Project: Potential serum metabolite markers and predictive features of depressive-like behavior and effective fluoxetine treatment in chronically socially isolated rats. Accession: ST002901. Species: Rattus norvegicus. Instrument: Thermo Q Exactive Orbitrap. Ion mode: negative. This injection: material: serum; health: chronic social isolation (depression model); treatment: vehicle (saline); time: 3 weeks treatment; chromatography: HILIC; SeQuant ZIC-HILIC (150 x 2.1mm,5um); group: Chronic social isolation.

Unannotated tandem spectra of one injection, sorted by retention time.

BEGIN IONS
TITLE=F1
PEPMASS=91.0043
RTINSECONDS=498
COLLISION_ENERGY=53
50.7415 66
71.7412 100
74.7298 82
78.8266 77
END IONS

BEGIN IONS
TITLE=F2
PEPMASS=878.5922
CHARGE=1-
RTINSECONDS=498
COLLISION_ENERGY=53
78.9593 73
91.9740 100
186.2408 26
209.8330 24
618.1183 25
878.5881 32
END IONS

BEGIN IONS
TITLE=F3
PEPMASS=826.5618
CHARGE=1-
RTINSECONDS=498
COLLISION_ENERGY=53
59.0137 5
71.0659 3
78.9594 100
90.0602 4
91.9755 6
102.1003 5
139.8703 4
255.2334 17
256.2373 5
279.2336 28
281.2486 15
768.5523 57
END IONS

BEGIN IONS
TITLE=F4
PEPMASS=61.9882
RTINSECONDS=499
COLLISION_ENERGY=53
61.9882 100
END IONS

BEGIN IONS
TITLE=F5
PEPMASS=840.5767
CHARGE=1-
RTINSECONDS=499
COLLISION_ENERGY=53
78.9594 100
90.1091 16
91.9740 18
259.0860 18
269.2483 42
286.7069 16
302.8706 17
397.9330 20
780.5621 32
840.5751 54
END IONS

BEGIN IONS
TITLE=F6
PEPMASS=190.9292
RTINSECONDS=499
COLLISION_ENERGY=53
98.9753 92
102.0187 100
122.1388 92
152.8380 87
END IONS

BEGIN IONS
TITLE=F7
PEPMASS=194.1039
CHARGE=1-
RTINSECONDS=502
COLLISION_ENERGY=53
55.0084 37
56.1196 38
60.5557 38
91.9717 100
91.9776 96
102.4084 47
105.7743 46
END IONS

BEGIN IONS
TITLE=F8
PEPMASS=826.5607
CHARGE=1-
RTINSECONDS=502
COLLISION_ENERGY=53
66.0783 4
78.9593 100
91.9753 21
92.0680 4
255.2331 7
279.2329 47
281.2487 30
768.5555 39
END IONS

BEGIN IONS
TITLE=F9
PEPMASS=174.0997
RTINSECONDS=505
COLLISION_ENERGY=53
75.0132 49
88.9191 6
97.9116 6
156.0766 100
167.9598 6
174.0998 98
END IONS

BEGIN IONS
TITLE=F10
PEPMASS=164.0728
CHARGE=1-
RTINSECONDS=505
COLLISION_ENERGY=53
72.0093 31
73.0126 7
91.9732 26
91.9788 14
106.9442 6
148.0499 100
END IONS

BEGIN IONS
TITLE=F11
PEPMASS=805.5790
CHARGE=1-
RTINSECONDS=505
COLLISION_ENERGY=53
64.9592 6
67.9183 7
78.9593 88
191.0787 10
243.1639 8
255.2329 20
256.2371 23
281.2492 39
282.2521 33
412.8087 8
745.5590 40
805.5787 100
END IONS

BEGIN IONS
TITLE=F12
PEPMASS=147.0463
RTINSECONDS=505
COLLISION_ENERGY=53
58.9665 82
64.9562 68
75.0046 75
106.0076 100
147.0462 91
END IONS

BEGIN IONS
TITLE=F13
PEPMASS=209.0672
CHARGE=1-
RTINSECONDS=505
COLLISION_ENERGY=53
58.6387 42
62.9893 45
78.9516 38
86.6061 48
91.9748 100
END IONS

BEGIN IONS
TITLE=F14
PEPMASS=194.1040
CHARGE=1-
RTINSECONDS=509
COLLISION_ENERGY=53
51.5638 80
97.3852 98
129.5187 90
133.7568 96
148.2161 100
END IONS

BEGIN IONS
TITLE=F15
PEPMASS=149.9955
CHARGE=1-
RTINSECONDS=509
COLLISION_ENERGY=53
78.0766 23
91.9748 100
106.0058 34
149.9957 49
END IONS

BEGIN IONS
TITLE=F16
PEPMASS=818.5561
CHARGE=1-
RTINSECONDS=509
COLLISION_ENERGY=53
61.9881 26
74.9528 9
78.9594 100
91.9754 39
217.8415 9
228.1068 9
255.2333 34
256.2366 22
277.2187 21
295.2268 14
301.1809 10
384.9198 12
411.1835 9
477.9395 10
489.7678 11
759.5394 49
768.5620 11
END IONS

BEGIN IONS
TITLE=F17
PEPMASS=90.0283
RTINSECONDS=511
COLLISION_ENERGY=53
56.0273 3
61.3440 3
75.5870 5
86.3675 5
87.1019 4
90.0286 100
END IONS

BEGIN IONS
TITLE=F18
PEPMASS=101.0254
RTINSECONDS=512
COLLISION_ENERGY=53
58.8498 87
59.0134 73
73.0298 100
83.6447 79
90.1856 91
END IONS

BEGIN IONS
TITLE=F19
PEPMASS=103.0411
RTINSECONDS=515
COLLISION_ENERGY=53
57.0345 73
58.9258 29
58.9920 22
59.0137 76
73.0298 37
103.0414 100
END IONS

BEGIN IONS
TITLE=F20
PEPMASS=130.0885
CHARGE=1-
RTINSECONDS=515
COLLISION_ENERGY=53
59.9818 2
80.2932 2
100.6174 2
130.0886 100
END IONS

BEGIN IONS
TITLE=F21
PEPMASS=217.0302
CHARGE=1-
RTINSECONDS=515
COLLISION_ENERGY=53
50.2217 42
54.5065 45
91.9742 69
94.4187 55
114.1755 54
122.3234 53
131.0390 100
153.4995 50
155.0635 72
END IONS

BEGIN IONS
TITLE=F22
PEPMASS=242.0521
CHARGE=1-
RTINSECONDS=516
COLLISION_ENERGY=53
56.8816 14
61.9882 100
76.5942 13
99.9941 13
110.3048 14
END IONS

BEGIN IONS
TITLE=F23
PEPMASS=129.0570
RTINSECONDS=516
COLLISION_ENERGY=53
65.8536 44
84.9436 100
86.3217 46
100.7910 46
129.0569 64
END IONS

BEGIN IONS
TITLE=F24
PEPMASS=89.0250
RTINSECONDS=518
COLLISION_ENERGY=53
71.0139 4
87.0094 2
89.0251 100
END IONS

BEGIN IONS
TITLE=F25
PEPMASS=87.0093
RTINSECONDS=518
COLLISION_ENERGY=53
74.8036 24
80.4203 25
85.3703 25
87.0094 100
END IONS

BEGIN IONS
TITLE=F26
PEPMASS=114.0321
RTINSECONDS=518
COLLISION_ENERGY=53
50.0365 1
56.0576 1
59.0249 11
71.0251 27
97.0056 1
114.0323 100
END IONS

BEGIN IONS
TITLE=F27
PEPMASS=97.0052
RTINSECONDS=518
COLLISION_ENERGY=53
50.3927 1
57.1159 1
62.1312 1
67.1076 1
76.6794 2
97.0053 100
END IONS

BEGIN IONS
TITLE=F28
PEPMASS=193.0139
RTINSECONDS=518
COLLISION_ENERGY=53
58.5891 35
63.5377 46
70.5271 36
71.9175 36
82.3949 35
84.2413 35
96.1531 36
153.6531 43
157.0371 100
END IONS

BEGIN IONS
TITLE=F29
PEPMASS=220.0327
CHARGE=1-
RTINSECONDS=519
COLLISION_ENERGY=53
58.0153 49
58.7978 45
61.9882 100
65.4651 44
80.5049 54
137.6287 54
END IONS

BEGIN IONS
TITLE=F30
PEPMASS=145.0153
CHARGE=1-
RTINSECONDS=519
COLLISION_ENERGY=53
55.9997 79
57.3637 80
60.2542 89
64.3859 86
68.4200 80
101.0611 100
143.4824 81
END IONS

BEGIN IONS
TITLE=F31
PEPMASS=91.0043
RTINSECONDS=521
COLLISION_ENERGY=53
52.3904 87
77.5240 93
79.3490 100
END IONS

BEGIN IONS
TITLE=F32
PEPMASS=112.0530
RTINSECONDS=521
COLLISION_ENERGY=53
56.9656 2
62.9395 2
72.1000 1
112.0531 100
END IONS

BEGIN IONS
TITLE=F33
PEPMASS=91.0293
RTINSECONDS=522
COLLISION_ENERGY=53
50.6652 15
63.3351 15
78.2274 15
80.3456 18
86.8516 20
91.0293 100
END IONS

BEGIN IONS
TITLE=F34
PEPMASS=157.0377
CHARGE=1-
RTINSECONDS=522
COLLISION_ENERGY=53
97.0046 100
99.0098 88
107.8468 83
114.9851 86
END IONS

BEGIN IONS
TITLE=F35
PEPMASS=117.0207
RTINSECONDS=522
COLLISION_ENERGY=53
52.0601 31
57.0028 26
59.0137 35
59.8987 26
60.9357 29
73.0297 85
91.9736 34
99.9269 100
END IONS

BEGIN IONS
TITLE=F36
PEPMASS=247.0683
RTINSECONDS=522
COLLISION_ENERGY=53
89.8886 87
91.9727 100
104.0061 71
138.0970 85
END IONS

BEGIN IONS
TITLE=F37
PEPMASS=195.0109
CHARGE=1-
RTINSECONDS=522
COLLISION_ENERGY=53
51.2016 72
55.3542 81
62.2518 89
65.0403 100
77.8446 88
112.0986 84
123.2596 98
193.4725 87
END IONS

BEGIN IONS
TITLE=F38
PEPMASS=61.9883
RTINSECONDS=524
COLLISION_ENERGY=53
61.9883 100
END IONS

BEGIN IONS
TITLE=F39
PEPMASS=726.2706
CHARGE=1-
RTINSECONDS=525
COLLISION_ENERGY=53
52.0341 24
66.0349 36
93.0467 62
122.9339 24
272.0891 100
307.6675 25
379.0986 26
426.4892 24
498.5251 24
END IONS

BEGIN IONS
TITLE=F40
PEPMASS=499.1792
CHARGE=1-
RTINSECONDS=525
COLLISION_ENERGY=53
78.9629 18
93.0465 32
272.0900 100
477.7227 22
END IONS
